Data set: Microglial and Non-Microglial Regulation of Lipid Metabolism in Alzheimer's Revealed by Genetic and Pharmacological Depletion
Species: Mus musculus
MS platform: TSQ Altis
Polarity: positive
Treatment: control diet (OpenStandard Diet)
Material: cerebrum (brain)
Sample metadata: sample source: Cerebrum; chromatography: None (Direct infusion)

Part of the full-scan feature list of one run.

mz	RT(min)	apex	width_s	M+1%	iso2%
845.1	0.72	1.8e5	4	-	-
881.7	0.73	4.7e5	7	-	-
707.5	0.73	3.9e5	287	-	-
687.0	0.73	3.5e5	7	-	-
713.5	0.73	2.6e5	19	-	-
920.8	0.73	2.0e5	14	-	-
825.5	0.75	3.2e5	31	-	-
622.2	0.75	3.0e5	8	-	-
623.0	0.75	2.6e5	15	-	-
859.3	0.75	2.2e5	9	-	-
973.9	0.75	2.0e5	52	-	-
948.9	0.75	2.0e5	13	-	-
748.5	0.77	1.1e6	6	-	-
508.3	0.77	3.5e5	14	-	-
598.5	0.77	3.2e5	17	-	-
590.9	0.77	1.9e5	12	-	-
649.5	0.78	4.1e5	5	-	-
941.6	0.78	3.3e5	14	-	-
648.5	0.78	3.2e5	5	-	-
711.0	0.78	2.8e5	10	-	-
940.0	0.78	2.5e5	17	-	-
730.0	0.78	2.3e5	6	-	-
986.9	0.78	2.1e5	258	-	-
922.0	0.78	1.8e5	17	-	-
674.7	0.80	3.6e5	7	56	-
901.7	0.80	3.5e5	290	-	-
730.9	0.80	2.6e5	5	-	-
969.5	0.80	2.3e5	22	-	-
947.7	0.80	2.2e5	259	-	-
888.4	0.80	2.2e5	6	-	-
687.6	0.82	7.9e5	284	-	-
686.5	0.82	5.1e5	4	-	-
930.1	0.82	3.4e5	5	-	-
719.2	0.82	2.6e5	16	-	-
551.0	0.82	2.4e5	6	-	-
946.8	0.82	2.1e5	301	-	-
955.7	0.82	2.1e5	280	-	-
989.9	0.82	2.1e5	262	-	-
610.6	0.82	1.9e5	284	-	-
963.2	0.82	1.8e5	13	-	-
